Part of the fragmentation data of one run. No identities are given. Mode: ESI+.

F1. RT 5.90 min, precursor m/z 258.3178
• 198.9467;100.00
• 133.1095;95.26
• 146.1152;59.42
• 175.0538;51.90
• 207.9647;48.12
• 147.1266;47.17
• 183.0058;45.29
• 87.0305;42.46
• 119.0699;42.46
• 196.9709;42.46
• 211.1110;42.46
• 105.0848;41.50
• 155.0034;41.50
• 216.9647;40.58
• 96.0430;38.67
• 149.1154;37.74
• 109.9095;36.79
• 155.0208;36.79
• 107.0116;35.84
• 148.1351;35.84
• 150.9708;35.84
• 138.8587;34.91
• 135.0295;33.96
• 217.9708;33.96
• 121.1262;33.01
• 217.9503;32.08
• 245.1183;32.08
• 142.1002;31.13

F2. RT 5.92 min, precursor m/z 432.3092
• 119.1029;100.00
• 135.1008;54.10
• 325.2375;31.45
• 228.8922;30.20
• 319.2313;30.20
• 219.0507;28.30
• 237.0430;28.30
• 409.3378;28.30
• 107.0993;27.66
• 238.1137;27.66
• 341.2384;27.66
• 300.9923;27.05
• 365.9221;26.42
• 129.0760;25.78
• 289.1830;25.78
• 237.0798;25.15
• 259.1371;25.15
• 347.1987;25.15
• 162.0452;24.52
• 325.0652;24.52
• 120.1060;23.90
• 294.0094;23.90
• 295.1402;23.90
• 430.3113;23.90
• 214.9458;22.64
• 342.9393;22.64
• 390.2792;22.64
• 147.0880;22.01

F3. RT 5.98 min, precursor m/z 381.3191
• 171.0892;100.00
• 381.3176;77.78
• 203.0427;35.67
• 137.1215;29.83
• 149.0571;29.83
• 276.0269;29.83
• 135.0966;29.25
• 147.0542;28.66
• 127.1655;27.49
• 148.0842;27.49
• 337.2520;27.49
• 217.0784;26.90
• 331.2563;26.32
• 149.0401;25.73
• 255.1283;25.73
• 153.0593;25.15
• 123.0955;23.39
• 184.0359;23.39
• 305.0184;23.39
• 117.0866;22.80
• 292.1965;22.80
• 240.2069;22.22
• 337.2059;22.22
• 174.1097;21.64
• 236.9633;21.64
• 364.3133;21.64
• 133.0821;21.06
• 229.1904;21.06

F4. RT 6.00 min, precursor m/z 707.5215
• 437.2606;100.00
• 438.2623;19.32
• 439.2551;14.33
• 133.0867;8.53
• 437.4378;8.37
• 293.1874;7.89
• 437.2051;7.89
• 309.6909;7.57
• 358.2185;7.57
• 375.9698;7.57
• 477.1762;7.57
• 541.9944;7.41
• 453.2316;6.92
• 482.9329;6.92
• 533.3636;6.76
• 315.3490;6.60
• 363.2465;6.28
• 387.0575;6.28
• 404.3434;6.28
• 411.2529;6.28
• 438.9507;6.28
• 428.0062;6.12
• 438.1717;6.12
• 293.2196;5.96
• 296.1978;5.96
• 474.5797;5.80
• 455.2760;5.47
• 546.8942;5.47

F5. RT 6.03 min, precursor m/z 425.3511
• 425.3510;100.00
• 215.1207;95.07
• 173.1133;30.59
• 348.1117;27.32
• 112.0988;26.78
• 322.2793;26.78
• 217.1869;25.68
• 132.0257;25.15
• 282.9750;25.15
• 320.9193;25.15
• 382.2792;24.58
• 226.8640;24.05
• 308.0992;24.05
• 316.1271;24.05
• 299.1580;23.50
• 175.0459;22.95
• 315.2642;22.95
• 423.2714;22.95
• 216.1305;22.40
• 342.3056;22.40
• 129.0783;21.86
• 244.1470;21.86
• 293.2045;21.86
• 346.0981;21.86
• 165.1102;21.31
• 179.1276;21.31
• 165.0539;20.76
• 319.0393;20.76

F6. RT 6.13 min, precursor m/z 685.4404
• 437.2622;100.00
• 438.2759;33.33
• 124.0314;26.20
• 438.2503;25.39
• 458.8207;25.00
• 295.1710;20.24
• 149.1203;19.84
• 323.3271;19.45
• 133.9976;17.46
• 446.5107;17.46
• 127.0578;17.07
• 135.1336;16.66
• 507.2411;16.66
• 518.3425;16.66
• 316.2687;16.27
• 555.3143;16.27
• 337.9812;15.87
• 540.9245;15.87
• 255.1537;15.08
• 585.5756;15.08
• 591.2827;15.08
• 280.3027;14.28
• 273.2430;13.89
• 389.2222;13.89
• 347.1357;13.49
• 405.2726;13.49
• 315.0840;13.10
• 453.2694;13.10

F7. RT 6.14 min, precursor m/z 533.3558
• 533.3564;100.00
• 289.2033;13.87
• 104.1224;12.24
• 244.1252;9.30
• 267.1753;8.32
• 297.1886;8.32
• 195.1371;8.15
• 317.1472;8.15
• 276.0898;7.83
• 299.0307;7.50
• 386.2317;7.50
• 525.5735;7.50
• 109.1180;7.34
• 178.0610;7.34
• 132.1198;6.85
• 153.0273;6.85
• 275.1599;6.85
• 315.0098;6.69
• 335.7381;6.69
• 358.2129;6.69
• 379.2463;6.69
• 164.1066;6.52
• 135.0202;6.36
• 312.9254;6.20
• 382.9256;6.20
• 473.3057;6.20
• 269.2469;6.04
• 288.9461;6.04

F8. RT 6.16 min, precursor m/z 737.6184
• 737.6141;100.00
• 437.2542;35.74
• 306.0657;17.53
• 598.3118;17.53
• 261.2980;17.19
• 391.1999;16.49
• 689.2939;16.15
• 263.1029;15.81
• 572.9621;15.81
• 438.2587;15.47
• 501.3186;15.47
• 709.9419;15.12
• 163.1009;14.78
• 384.2315;14.78
• 358.2234;14.43
• 348.9776;14.09
• 506.8915;14.09
• 219.2098;13.75
• 521.3423;13.40
• 271.2232;13.06
• 535.0796;13.06
• 673.3285;13.06
• 357.2699;12.72
• 672.8431;12.72
• 265.1473;12.03
• 383.1982;12.03
• 261.2626;11.34
• 414.2170;11.34

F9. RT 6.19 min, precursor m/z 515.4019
• 184.1021;100.00
• 513.4381;87.45
• 104.1215;77.15
• 131.1056;51.42
• 512.4414;45.14
• 513.4824;37.13
• 243.2955;34.28
• 135.1396;31.42
• 245.0715;31.42
• 155.0976;30.30
• 145.1247;29.71
• 133.1304;29.15
• 219.0890;29.15
• 104.1433;28.56
• 177.1935;28.56
• 239.2208;28.00
• 134.1243;27.42
• 415.8756;27.42
• 185.1012;26.29
• 258.2343;25.71
• 145.0696;25.15
• 240.8645;25.15
• 269.1946;25.15
• 275.0919;25.15
• 513.5185;25.15
• 277.2220;24.00
• 327.2041;24.00
• 512.1888;24.00

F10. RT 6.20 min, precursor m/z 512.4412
• 512.4437;100.00
• 104.1212;47.00
• 243.2475;44.97
• 171.1389;30.52
• 304.9976;23.29
• 183.1469;22.89
• 309.8696;22.08
• 159.1403;21.69
• 219.0625;21.29
• 351.8466;21.29
• 266.1855;20.89
• 121.1195;20.48
• 175.1434;20.48
• 333.2954;20.08
• 380.1457;20.08
• 202.1814;19.68
• 261.1114;19.68
• 161.1622;19.27
• 249.1391;19.27
• 249.1642;18.87
• 392.8433;18.87
• 428.8673;18.87
• 433.2602;18.87
• 216.2024;18.47
• 453.1295;18.47
• 119.1060;18.07
• 176.1802;18.07
• 187.1379;18.07

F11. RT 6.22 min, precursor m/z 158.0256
• 115.0701;100.00
• 124.0270;62.21
• 88.9630;60.01
• 129.0873;51.12
• 104.0813;48.88
• 117.0866;48.88
• 119.1004;47.78
• 155.0927;47.78
• 105.0807;41.11
• 115.9865;39.99
• 117.9800;14.44

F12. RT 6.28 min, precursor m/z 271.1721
• 114.1162;100.00
• 122.0114;94.43
• 133.0821;94.43
• 253.1483;90.72
• 150.9855;88.87
• 117.0878;87.06
• 125.0376;87.06
• 210.1606;85.21
• 155.0481;81.49
• 175.0986;81.49
• 188.9366;81.49
• 203.9513;77.78
• 215.1238;77.78
• 221.1088;77.78
• 128.0807;75.93
• 133.0529;75.93
• 172.9848;75.93
• 149.1130;70.36
• 161.0812;70.36
• 185.1420;70.36
• 201.1102;70.36
• 254.2833;70.36
• 167.1112;68.51
• 178.0264;66.65
• 209.0770;66.65
• 131.0190;64.79
• 198.1584;64.79
• 158.9511;59.28

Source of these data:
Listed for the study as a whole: Acropora, Porites
Acquired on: maXis
Study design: Coral holobionts on remote reef islands were sampled along transects across the interface with competing algae or other corals. Samples A to E run from coral, through the interaction zone, into the competitor. The study tests how self versus non-self interactions change the coral metabolome.
Run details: extract: 70% methanol; setting: Vostok island; method: maXis qTOF positive mode; transect sample: C; material: coral or algae tissue disc
Study: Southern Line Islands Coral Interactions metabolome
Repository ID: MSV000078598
